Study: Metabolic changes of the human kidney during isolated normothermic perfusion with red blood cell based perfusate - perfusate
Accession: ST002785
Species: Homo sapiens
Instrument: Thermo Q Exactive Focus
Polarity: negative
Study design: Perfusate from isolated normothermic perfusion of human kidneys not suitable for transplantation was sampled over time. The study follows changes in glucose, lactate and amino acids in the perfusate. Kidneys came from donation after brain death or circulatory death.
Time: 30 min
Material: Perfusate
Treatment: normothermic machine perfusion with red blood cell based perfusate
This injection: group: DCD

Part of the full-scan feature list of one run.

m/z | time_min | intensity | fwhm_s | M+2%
372.890 | 11.72 | 3.7e5 | 14 | -
78.958 | 11.73 | 2.0e6 | 3 | -
78.956 | 11.73 | 4.2e5 | 2 | -
351.100 | 11.73 | 4.0e5 | 15 | -
202.916 | 11.73 | 7.4e5 | 14 | -
192.023 | 11.73 | 7.0e5 | 16 | -
450.875 | 11.73 | 4.5e5 | 3 | -
174.895 | 11.74 | 2.2e6 | 9 | -
407.838 | 11.74 | 9.0e5 | 16 | -
408.835 | 11.74 | 3.8e5 | 14 | -
731.390 | 11.74 | 5.0e5 | 14 | -
175.021 | 11.75 | 7.6e5 | 3 | -
203.914 | 11.75 | 3.4e5 | 12 | -
526.884 | 11.75 | 4.4e7 | 14 | -
78.958 | 11.75 | 2.2e6 | 9 | -
157.949 | 11.75 | 1.6e6 | 19 | -
528.888 | 11.75 | 1.5e6 | 14 | -
548.867 | 11.75 | 7.4e5 | 18 | -
726.791 | 11.75 | 6.9e5 | 17 | -
887.320 | 11.75 | 4.9e5 | 8 | -
432.903 | 11.75 | 4.8e5 | 16 | -
582.803 | 11.75 | 3.9e5 | 12 | -
703.849 | 11.76 | 5.1e5 | 10 | -
374.866 | 11.76 | 4.0e5 | 18 | -
372.879 | 11.76 | 3.8e5 | 13 | -
80.975 | 11.76 | 2.3e6 | 20 | -
350.749 | 11.76 | 4.3e5 | 7 | -
157.000 | 11.76 | 3.5e5 | 6 | -
156.998 | 11.77 | 4.1e5 | 14 | -
203.415 | 11.77 | 1.1e6 | 11 | -
819.371 | 11.78 | 6.7e5 | 8 | -
174.956 | 11.79 | 9.7e8 | 20 | 1
350.920 | 11.79 | 3.2e8 | 16 | 2
191.019 | 11.79 | 8.2e6 | 18 | -
702.846 | 11.79 | 6.4e6 | 11 | -
878.806 | 11.79 | 1.6e6 | 11 | -
527.888 | 11.79 | 1.6e6 | 14 | -
790.827 | 11.79 | 1.6e6 | 10 | -
256.938 | 11.79 | 1.1e6 | 12 | -
463.044 | 11.79 | 5.8e5 | 24 | -
358.905 | 11.79 | 5.3e5 | 17 | -
583.802 | 11.79 | 4.3e5 | 13 | -
966.785 | 11.79 | 4.3e5 | 8 | -
703.348 | 11.79 | 4.1e5 | 6 | -
156.946 | 11.79 | 1.5e8 | 20 | -
614.865 | 11.79 | 9.6e5 | 10 | -
583.974 | 11.79 | 8.1e5 | 20 | -
138.935 | 11.79 | 4.4e5 | 15 | -
158.950 | 11.80 | 1.5e6 | 17 | -
460.860 | 11.80 | 3.6e5 | 8 | -
799.339 | 11.80 | 3.3e5 | 7 | -
78.956 | 11.80 | 3.1e5 | 1 | -
175.019 | 11.82 | 2.3e6 | 15 | -
759.934 | 11.82 | 3.1e5 | 17 | -
78.956 | 11.82 | 3.1e5 | 4 | -
234.923 | 11.82 | 1.7e6 | 20 | -
638.005 | 11.82 | 1.5e6 | 18 | -
175.021 | 11.82 | 7.7e5 | 3 | -
200.953 | 11.83 | 7.3e5 | 20 | -
252.934 | 11.84 | 7.7e5 | 20 | -
174.893 | 11.84 | 1.7e6 | 4 | -
78.958 | 11.85 | 1.9e6 | 3 | -
175.016 | 11.86 | 1.4e6 | 5 | -
462.042 | 11.86 | 3.4e6 | 27 | -
372.902 | 11.86 | 1.7e6 | 25 | -
444.031 | 11.86 | 1.4e6 | 21 | -
284.897 | 11.86 | 5.0e5 | 12 | -
342.938 | 11.86 | 4.5e5 | 10 | -
275.882 | 11.88 | 4.1e5 | 27 | -
392.876 | 11.90 | 2.9e6 | 23 | -
274.882 | 11.91 | 3.1e6 | 36 | -
174.893 | 11.91 | 1.3e6 | 2 | -
332.910 | 11.91 | 3.7e5 | 18 | -
78.958 | 11.94 | 1.3e6 | 8 | -
175.020 | 11.95 | 9.3e5 | 3 | -
120.038 | 11.96 | 7.0e5 | 1 | -
175.017 | 11.99 | 1.1e6 | 4 | -
156.998 | 11.99 | 3.2e5 | 3 | -
120.038 | 12.02 | 8.6e5 | 31 | -
305.875 | 12.03 | 5.0e5 | 15 | 33
78.958 | 12.04 | 9.2e5 | 11 | -
174.897 | 12.05 | 5.5e5 | 8 | -
88.988 | 12.08 | 5.6e5 | 17 | -
564.840 | 12.12 | 1.6e6 | 16 | -
78.958 | 12.15 | 7.4e5 | 3 | -
73.029 | 12.15 | 8.3e5 | 54 | -
175.018 | 12.15 | 6.7e5 | 7 | -
602.795 | 12.16 | 3.9e5 | 13 | -
388.876 | 12.18 | 6.5e6 | 16 | -
426.832 | 12.18 | 1.4e6 | 14 | -
308.900 | 12.19 | 9.4e5 | 17 | -
239.016 | 12.19 | 8.9e5 | 14 | -
78.958 | 12.19 | 6.8e5 | 5 | -
174.893 | 12.20 | 6.1e5 | 9 | -
272.933 | 12.21 | 3.5e6 | 18 | -
78.958 | 12.21 | 6.8e5 | 9 | -
212.912 | 12.22 | 1.9e7 | 18 | -
310.889 | 12.22 | 2.9e6 | 14 | 14
214.910 | 12.22 | 1.3e6 | 17 | -
390.873 | 12.22 | 4.1e5 | 16 | -
499.998 | 12.22 | 4.0e5 | 17 | -
174.896 | 12.25 | 4.7e5 | 2 | -
156.990 | 12.26 | 3.3e7 | 19 | 7
114.980 | 12.26 | 3.2e5 | 14 | -
158.970 | 12.26 | 8.0e5 | 15 | -
137.996 | 12.27 | 8.1e5 | 16 | -
254.967 | 12.27 | 4.2e5 | 13 | -
444.076 | 12.28 | 4.4e5 | 17 | -
142.975 | 12.28 | 4.0e5 | 16 | -
464.788 | 12.28 | 3.3e5 | 11 | -
175.017 | 12.32 | 5.0e5 | 5 | -
448.814 | 12.34 | 4.2e5 | 5 | -
191.019 | 12.34 | 6.8e6 | 8 | 2
291.083 | 12.35 | 2.2e6 | 3 | 2
548.866 | 12.35 | 3.3e5 | 8 | -
78.958 | 12.36 | 6.0e5 | 13 | -
165.019 | 12.36 | 2.0e6 | 11 | -
175.018 | 12.36 | 4.3e5 | 7 | -
294.915 | 12.37 | 4.7e6 | 8 | -
410.858 | 12.37 | 1.4e6 | 7 | -
239.016 | 12.37 | 9.8e5 | 2 | 9
175.060 | 12.37 | 7.8e5 | 5 | -
121.029 | 12.37 | 4.4e5 | 18 | -
147.030 | 12.37 | 3.9e5 | 4 | -
195.051 | 12.37 | 5.3e5 | 5 | -
372.902 | 12.39 | 5.4e6 | 14 | 2
432.840 | 12.39 | 8.3e5 | 7 | -
196.983 | 12.39 | 6.6e5 | 9 | -
484.024 | 12.39 | 3.8e5 | 46 | -
238.994 | 12.40 | 1.5e6 | 10 | 8
376.918 | 12.40 | 9.1e5 | 8 | -
316.897 | 12.40 | 8.2e5 | 8 | 7
278.986 | 12.40 | 7.1e5 | 9 | -
398.900 | 12.41 | 3.3e5 | 10 | -
320.996 | 12.41 | 1.1e6 | 12 | 7
292.926 | 12.42 | 6.3e5 | 48 | -
514.843 | 12.42 | 3.2e5 | 9 | -
262.955 | 12.43 | 6.5e5 | 9 | -
394.884 | 12.44 | 3.6e6 | 30 | -
140.971 | 12.44 | 6.3e5 | 4 | -
198.943 | 12.44 | 5.3e5 | 35 | -
360.988 | 12.44 | 3.8e5 | 11 | -
196.938 | 12.45 | 4.6e7 | 35 | -
78.958 | 12.45 | 5.6e5 | 10 | -
458.921 | 12.45 | 3.9e5 | 10 | -
416.866 | 12.45 | 2.7e6 | 26 | -
256.959 | 12.48 | 9.1e6 | 35 | -
141.062 | 12.48 | 7.6e5 | 1 | -
197.942 | 12.48 | 5.7e5 | 33 | -
403.000 | 12.48 | 4.3e5 | 9 | -
78.958 | 12.50 | 4.3e5 | 8 | -
120.038 | 12.51 | 8.2e5 | 4 | -
141.061 | 12.52 | 8.7e5 | 2 | 7
140.970 | 12.52 | 3.9e5 | 2 | -
360.944 | 12.53 | 7.0e6 | 19 | -
580.872 | 12.53 | 4.5e5 | 16 | -
178.972 | 12.53 | 3.8e5 | 26 | -
428.103 | 12.54 | 1.3e6 | 32 | -
498.869 | 12.54 | 1.2e6 | 20 | -
141.062 | 12.54 | 8.3e5 | 3 | -
450.085 | 12.54 | 7.2e5 | 25 | -
546.932 | 12.54 | 6.8e5 | 12 | -
257.963 | 12.54 | 3.6e5 | 35 | -
278.941 | 12.54 | 2.5e7 | 27 | -
382.926 | 12.54 | 2.0e6 | 19 | -
464.930 | 12.54 | 1.4e6 | 16 | -
264.926 | 12.54 | 4.0e5 | 24 | -
122.022 | 12.55 | 2.0e6 | 28 | -
140.971 | 12.55 | 8.7e5 | 2 | -
182.012 | 12.55 | 6.3e5 | 24 | -
155.032 | 12.56 | 3.5e5 | 22 | -
387.026 | 12.57 | 4.5e6 | 14 | -
442.948 | 12.57 | 2.6e6 | 17 | -
141.061 | 12.57 | 9.3e5 | 2 | -
279.945 | 12.57 | 8.1e5 | 26 | -
209.004 | 12.57 | 5.4e5 | 19 | -
404.908 | 12.57 | 4.8e5 | 20 | -
361.947 | 12.57 | 4.0e5 | 18 | -
551.032 | 12.57 | 3.1e5 | 10 | -
127.001 | 12.57 | 3.7e6 | 26 | -
120.038 | 12.57 | 7.5e5 | 4 | -
291.007 | 12.58 | 3.5e5 | 18 | -
117.929 | 12.58 | 3.3e5 | 8 | -
450.979 | 12.58 | 3.4e5 | 13 | -
263.012 | 12.59 | 6.9e6 | 19 | -
300.923 | 12.59 | 4.0e6 | 24 | -
345.015 | 12.59 | 3.4e6 | 16 | -
328.984 | 12.59 | 2.0e6 | 17 | -
410.987 | 12.59 | 1.3e6 | 15 | -
524.951 | 12.59 | 7.5e5 | 13 | -
340.915 | 12.59 | 6.1e5 | 22 | -
388.029 | 12.59 | 4.7e5 | 14 | -
78.958 | 12.59 | 4.3e5 | 10 | -
520.851 | 12.59 | 3.5e5 | 14 | -
305.023 | 12.59 | 1.6e7 | 17 | 2
194.906 | 12.59 | 1.2e6 | 20 | -
427.018 | 12.59 | 9.9e5 | 14 | -
172.958 | 12.59 | 8.9e5 | 12 | -
368.976 | 12.59 | 6.0e5 | 17 | -
101.981 | 12.59 | 4.3e5 | 17 | -
352.945 | 12.59 | 3.2e5 | 17 | -
141.017 | 12.60 | 3.4e8 | 27 | 1
223.020 | 12.60 | 3.8e7 | 21 | 1
116.928 | 12.60 | 3.1e6 | 17 | -
469.029 | 12.60 | 1.1e6 | 12 | -
270.942 | 12.60 | 4.8e5 | 24 | -
280.945 | 12.60 | 4.0e5 | 23 | -
574.993 | 12.60 | 3.2e5 | 10 | -
181.009 | 12.60 | 1.5e7 | 25 | -
142.996 | 12.60 | 2.3e6 | 32 | -
87.009 | 12.61 | 7.2e5 | 251 | -
224.999 | 12.62 | 4.1e5 | 25 | -
492.990 | 12.63 | 5.0e5 | 13 | -
120.038 | 12.63 | 7.4e5 | 3 | -
133.051 | 12.63 | 3.9e5 | 30 | -
141.061 | 12.64 | 8.1e5 | 2 | -
158.939 | 12.64 | 5.9e5 | 24 | -
246.981 | 12.65 | 4.4e6 | 23 | -
286.973 | 12.65 | 9.8e5 | 21 | -
140.972 | 12.65 | 8.5e5 | 3 | -
140.971 | 12.67 | 7.1e5 | 2 | -
78.958 | 12.67 | 4.2e5 | 6 | -
99.006 | 12.69 | 1.0e7 | 34 | -
146.966 | 12.69 | 9.3e5 | 28 | -
141.061 | 12.72 | 7.5e5 | 8 | -
258.986 | 12.72 | 3.5e5 | 28 | -
258.913 | 12.73 | 1.1e6 | 31 | -
204.970 | 12.74 | 1.6e6 | 28 | -
368.081 | 12.74 | 1.1e6 | 39 | -
176.983 | 12.74 | 9.2e5 | 41 | -
162.960 | 12.76 | 4.2e5 | 22 | -
218.920 | 12.76 | 4.1e5 | 34 | -
144.975 | 12.76 | 3.9e5 | 43 | -
302.902 | 12.76 | 3.3e5 | 29 | -
140.971 | 12.77 | 6.0e5 | 6 | -
141.063 | 12.79 | 4.7e5 | 5 | -
78.958 | 12.79 | 4.0e5 | 10 | -
100.985 | 12.81 | 9.6e5 | 48 | -
236.931 | 12.81 | 6.9e5 | 35 | -
78.958 | 12.85 | 4.3e5 | 14 | -
141.061 | 12.87 | 3.5e5 | 2 | -
146.045 | 12.87 | 7.2e5 | 21 | -
140.973 | 12.88 | 3.3e5 | 4 | -
165.019 | 12.92 | 2.3e6 | 30 | -
175.060 | 12.93 | 8.6e5 | 14 | -
357.103 | 12.93 | 6.8e5 | 13 | 4
147.030 | 12.94 | 3.2e5 | 20 | -
121.029 | 12.96 | 4.6e5 | 44 | -
288.072 | 12.97 | 1.8e6 | 10 | -
78.958 | 12.99 | 3.6e5 | 16 | -
291.083 | 13.00 | 2.5e6 | 8 | -
191.019 | 13.03 | 5.7e6 | 22 | -
78.958 | 13.09 | 3.4e5 | 10 | -
78.958 | 13.17 | 3.2e5 | 6 | -
78.958 | 13.23 | 3.1e5 | 2 | -
78.958 | 13.33 | 3.1e5 | 8 | -
350.920 | 13.45 | 8.4e6 | 168 | -
462.042 | 13.45 | 1.0e6 | 198 | -
121.031 | 13.51 | 4.5e5 | 86 | -
78.958 | 13.51 | 3.1e5 | 3 | -
121.031 | 13.54 | 4.4e5 | 6 | -
89.024 | 15.86 | 1.2e6 | 227 | 1
184.136 | 15.99 | 1.2e6 | 24 | -
94.980 | 16.07 | 2.7e6 | 199 | -
89.024 | 16.21 | 1.2e6 | 212 | -
145.098 | 16.32 | 9.5e5 | 41 | -
87.009 | 16.85 | 6.2e5 | 292 | -
119.035 | 17.00 | 2.0e7 | 811 | -
173.009 | 17.28 | 8.3e5 | 385 | -
392.876 | 17.28 | 3.9e5 | 321 | -
121.031 | 18.34 | 6.3e5 | 418 | -
274.882 | 18.37 | 3.2e6 | 356 | -
275.881 | 18.46 | 3.2e5 | 351 | -
227.005 | 18.62 | 1.1e6 | 360 | -
112.985 | 18.63 | 6.4e5 | 542 | -
156.998 | 18.78 | 3.1e5 | 475 | -
234.923 | 18.86 | 2.5e6 | 63 | -
252.934 | 18.86 | 2.2e6 | 65 | -
166.983 | 18.86 | 2.2e6 | 432 | -
343.994 | 18.86 | 4.0e5 | 59 | -
330.911 | 18.89 | 8.0e5 | 53 | -
312.900 | 18.89 | 4.2e5 | 56 | -
155.001 | 18.90 | 8.5e6 | 612 | -
156.001 | 18.92 | 4.2e5 | 544 | -
196.903 | 19.13 | 3.7e5 | 86 | -
194.906 | 19.18 | 8.3e6 | 117 | -
347.102 | 19.18 | 1.4e6 | 464 | -
315.041 | 19.18 | 1.0e6 | 63 | -
195.905 | 19.28 | 1.3e6 | 116 | -
192.911 | 19.29 | 4.1e5 | 84 | -
288.073 | 19.34 | 2.4e6 | 72 | -
291.083 | 19.34 | 9.3e5 | 55 | -
272.883 | 19.34 | 6.9e5 | 119 | -
289.104 | 19.57 | 3.2e5 | 60 | -
286.078 | 19.87 | 7.9e6 | 288 | -
166.054 | 19.87 | 3.4e6 | 520 | -
172.958 | 20.10 | 1.1e6 | 207 | -
247.990 | 20.11 | 4.2e5 | 82 | -
94.980 | 20.38 | 4.6e6 | 411 | -
235.953 | 20.38 | 1.1e6 | 125 | -
208.934 | 20.62 | 3.1e5 | 138 | -
115.007 | 20.93 | 6.7e5 | 85 | -
115.007 | 22.13 | 9.4e5 | 73 | -
116.928 | 22.21 | 2.2e6 | 255 | -
138.013 | 22.55 | 3.9e5 | 179 | -
163.087 | 22.72 | 4.1e5 | 140 | -
200.119 | 22.72 | 5.1e5 | 194 | -
212.075 | 22.76 | 5.0e6 | 246 | -
109.041 | 22.76 | 3.5e5 | 164 | -
82.030 | 22.79 | 2.4e6 | 201 | -
255.233 | 22.80 | 2.7e6 | 167 | -
186.103 | 22.80 | 1.7e6 | 195 | -
115.007 | 22.80 | 1.1e6 | 51 | -
134.894 | 22.80 | 1.0e6 | 108 | -
158.072 | 22.80 | 6.3e5 | 182 | -
135.971 | 22.80 | 4.5e5 | 185 | -
133.077 | 22.80 | 3.8e5 | 152 | -
213.078 | 22.83 | 5.4e5 | 211 | -
256.236 | 22.84 | 4.5e5 | 140 | -
117.004 | 22.85 | 3.9e5 | 140 | -
283.264 | 22.91 | 1.3e6 | 134 | 2
182.093 | 22.91 | 8.0e5 | 114 | -
149.108 | 22.94 | 3.3e5 | 106 | -
147.093 | 22.95 | 8.9e5 | 162 | -
149.072 | 22.95 | 3.9e5 | 140 | -
73.029 | 23.01 | 8.4e5 | 620 | -
172.958 | 23.58 | 8.3e5 | 3 | -
216.853 | 23.58 | 8.6e5 | 15 | -
116.928 | 23.59 | 4.2e6 | 16 | -
117.928 | 23.59 | 4.9e5 | 16 | 1
121.029 | 23.76 | 3.7e5 | 3 | -
185.061 | 23.76 | 3.3e5 | 3 | -
134.894 | 23.77 | 1.0e6 | 15 | -
146.966 | 23.77 | 8.7e5 | 5 | -
349.074 | 23.77 | 6.3e5 | 8 | 5
248.973 | 23.79 | 1.6e6 | 4 | -
161.913 | 23.79 | 1.5e6 | 4 | -
248.973 | 24.57 | 5.0e5 | 2 | -
